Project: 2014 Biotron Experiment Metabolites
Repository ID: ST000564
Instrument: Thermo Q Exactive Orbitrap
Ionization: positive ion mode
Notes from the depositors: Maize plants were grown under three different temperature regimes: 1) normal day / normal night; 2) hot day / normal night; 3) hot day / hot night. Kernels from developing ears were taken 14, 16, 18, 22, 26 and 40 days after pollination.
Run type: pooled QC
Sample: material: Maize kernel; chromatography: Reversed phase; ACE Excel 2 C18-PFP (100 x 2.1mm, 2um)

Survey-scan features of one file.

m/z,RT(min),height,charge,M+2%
199.0597,0.89,2.5e5,-,-
190.1184,0.89,2.4e5,-,-
266.1596,0.89,2.4e5,-,-
218.1133,0.89,2.1e5,-,-
312.1287,0.89,1.9e5,-,-
306.1182,0.89,1.9e5,-,-
489.1144,0.89,1.9e5,-,-
140.9948,0.89,1.7e5,-,-
191.1024,0.89,1.7e5,-,-
505.1763,0.89,1.7e5,-,-
286.1132,0.89,1.7e5,-,-
231.1340,0.89,1.6e5,-,-
169.0495,0.89,1.5e5,-,-
160.0967,0.89,1.5e5,-,-
142.0865,0.89,1.3e5,-,-
174.0762,0.89,1.2e5,-,-
175.1076,0.89,1.2e6,1,-
141.0547,0.89,7.0e5,-,-
187.0001,0.89,6.5e5,-,-
324.0590,0.89,5.6e5,-,-
225.0156,0.89,5.1e5,-,-
113.0602,0.89,5.0e5,-,-
177.0758,0.89,3.8e5,-,-
126.0553,0.89,2.7e5,-,-
614.1808,0.89,2.4e5,2,-
193.0495,0.89,1.8e5,-,-
143.0817,0.89,1.7e5,-,-
280.0845,0.89,1.5e5,-,-
113.0462,0.89,1.3e5,-,-
158.0812,0.89,1.3e5,-,-
113.0965,0.89,1.3e5,-,-
194.0483,0.89,1.2e5,-,-
236.1494,0.89,1.1e5,-,-
279.0471,0.90,4.3e5,-,-
492.1940,0.90,3.3e5,-,-
124.0396,0.90,2.8e5,-,-
207.0053,0.90,2.6e5,-,-
702.2677,0.90,2.3e5,-,-
549.0929,0.90,2.2e5,-,-
143.0704,0.90,2.0e5,-,-
443.1231,0.90,2.0e5,-,-
143.0342,0.90,1.6e5,-,-
783.2170,0.90,1.5e5,-,-
136.0620,0.90,1.5e5,-,-
113.0004,0.90,1.3e5,-,-
141.0659,0.90,1.3e5,-,-
599.1753,0.90,1.2e5,-,-
666.1745,0.90,1.1e5,-,-
100.0513,0.90,8.3e4,-,-
137.0809,0.90,8.1e4,-,-
704.2133,0.90,1.3e6,-,-
541.6426,0.90,4.2e5,-,-
119.0164,0.90,4.1e5,-,-
708.2250,0.90,3.9e5,-,-
525.1663,0.90,2.8e5,2,-
712.1989,0.90,2.7e5,2,-
294.0030,0.90,1.7e5,-,-
157.0863,0.90,1.7e5,-,-
567.1042,0.90,1.5e5,-,-
738.1506,0.90,1.4e5,-,-
136.0428,0.90,1.3e5,-,-
98.0607,0.90,1.2e5,-,-
142.0501,0.90,1.1e5,-,-
153.0547,0.90,1.0e5,-,-
729.1561,0.90,8.8e4,-,-
169.0860,0.90,8.1e4,-,-
279.0028,0.90,7.5e4,-,-
497.1477,0.91,2.6e5,-,-
185.0422,0.91,2.3e5,-,-
112.0398,0.91,1.9e5,-,-
705.7171,0.91,1.9e5,-,-
114.0303,0.91,1.7e5,-,-
171.1018,0.91,7.7e4,-,-
96.0450,0.91,1.0e5,-,-
282.0784,0.92,4.7e5,2,-
125.0601,0.92,1.8e5,-,-
104.0349,0.92,1.7e5,-,-
155.0296,0.92,1.4e5,-,-
97.0404,0.92,1.4e5,-,-
181.9874,0.92,1.3e5,-,-
121.0513,0.92,9.2e4,-,-
125.0712,0.92,8.0e4,-,-
335.0946,0.92,3.9e5,-,-
289.0565,0.92,3.2e5,2,-
140.5390,0.92,2.3e5,-,-
103.0508,0.92,2.2e5,-,-
163.9769,0.92,2.2e5,-,-
148.5364,0.92,1.7e5,-,-
265.0227,0.92,1.7e5,-,-
104.0857,0.92,1.5e5,-,-
130.5259,0.92,1.5e5,-,-
146.5391,0.92,1.2e5,-,-
290.0568,0.92,1.1e5,-,-
518.1494,0.92,1.1e5,-,-
170.0424,0.92,1.1e5,-,-
158.1652,0.92,1.1e5,-,-
131.1181,0.92,9.8e4,-,-
126.0664,0.92,8.8e4,-,-
139.5310,0.93,6.5e5,-,-
238.0376,0.93,4.4e5,-,-
116.9864,0.93,2.9e5,-,-
453.1363,0.93,2.1e5,-,-
164.0299,0.93,9.2e4,-,-
162.9917,0.93,8.6e4,-,-
479.0485,0.93,7.7e4,-,-
137.0600,0.93,7.6e4,-,-
495.0199,0.93,7.6e4,-,-
104.1195,0.94,3.4e5,-,-
86.0263,0.94,2.0e5,-,-
129.0306,0.94,1.8e5,-,-
411.0985,0.94,9.4e4,-,-
134.9967,0.94,2.4e5,-,-
173.9850,0.94,2.2e5,-,-
105.1136,0.94,1.4e5,-,-
171.1382,0.94,8.8e4,-,-
192.0325,0.94,7.4e4,-,-
132.9586,0.95,2.3e5,-,-
89.1080,0.95,8.7e4,-,-
207.0523,0.95,5.4e5,-,-
119.0819,0.95,2.6e5,-,-
567.1518,0.95,1.3e5,-,-
124.0510,0.95,7.8e4,-,-
159.0656,0.96,3.5e5,-,-
136.0352,0.96,2.3e5,-,-
769.1938,0.96,1.2e5,-,-
535.1519,0.96,1.2e5,-,-
183.0504,0.96,1.0e5,-,-
97.0654,0.96,8.3e4,-,-
359.9684,0.96,7.8e4,-,-
389.0355,0.96,7.5e4,-,-
354.1085,0.96,4.0e5,2,-
95.0316,0.96,2.7e5,-,-
82.0271,0.96,2.4e5,-,-
104.0801,0.96,2.1e5,-,-
97.5342,0.96,1.3e5,-,-
156.0424,0.96,1.2e5,-,-
363.6011,0.96,1.1e5,-,-
108.0449,0.96,9.5e4,-,-
883.2577,0.96,8.7e4,-,-
125.0392,0.96,8.2e4,-,-
175.0605,0.96,8.1e4,-,-
392.0409,0.96,7.9e4,-,-
541.1407,0.97,7.5e5,1,-
704.7144,0.97,7.0e5,2,-
367.0813,0.97,3.8e5,1,-
369.0295,0.97,2.6e5,-,-
173.0290,0.97,2.1e5,-,-
86.0263,0.97,1.9e5,-,-
203.5638,0.97,1.8e5,-,-
723.1868,0.97,1.8e5,-,-
709.2264,0.97,1.1e5,-,-
106.5394,0.97,1.1e5,-,-
161.0091,0.97,7.6e4,-,-
526.1669,0.97,7.5e4,-,-
707.2232,0.97,1.3e6,-,-
370.0830,0.97,1.2e6,2,-
387.0404,0.97,9.3e5,1,-
387.0874,0.97,5.8e5,1,-
385.0924,0.97,3.8e5,-,-
405.0504,0.97,2.9e5,1,-
405.0979,0.97,2.8e5,-,-
225.0348,0.97,2.2e5,-,-
739.1590,0.97,1.8e5,-,-
360.1317,0.97,1.6e5,-,-
364.0929,0.97,1.3e5,-,-
385.0441,0.97,1.1e5,-,-
445.0495,0.97,8.6e4,-,-
360.3295,0.97,8.3e4,-,-
117.0679,0.97,7.6e4,-,-
220.5575,0.98,1.2e6,2,-
363.0998,0.98,5.2e5,-,-
209.0497,0.98,3.5e5,-,-
534.6596,0.98,1.9e5,-,-
368.1130,0.98,1.3e5,-,-
407.0940,0.98,1.2e5,-,-
876.2743,0.98,1.1e5,-,-
386.0436,0.98,1.1e5,-,-
705.7183,0.98,1.1e5,-,-
207.5538,0.98,8.7e4,-,-
212.0540,0.98,6.5e5,-,-
372.0807,0.98,1.1e5,-,-
164.9846,0.98,8.8e4,-,-
211.0602,0.98,7.9e4,-,-
213.5490,0.99,1.3e5,-,-
119.0192,0.99,7.8e4,-,-
219.5385,1.01,7.7e5,2,-
182.0292,1.01,4.4e5,-,-
140.0685,1.01,4.0e5,-,-
396.0345,1.01,3.8e5,-,-
371.0840,1.01,2.5e5,2,-
192.0558,1.01,2.4e5,-,-
482.1847,1.01,2.4e5,-,-
407.0459,1.01,1.5e5,-,-
111.0238,1.01,1.3e5,-,-
202.0407,1.01,1.3e5,-,-
216.9798,1.01,9.9e4,-,-
384.0554,1.01,9.7e4,-,-
523.2062,1.01,8.8e4,-,-
159.0133,1.01,4.5e5,-,-
443.0482,1.01,3.5e5,-,-
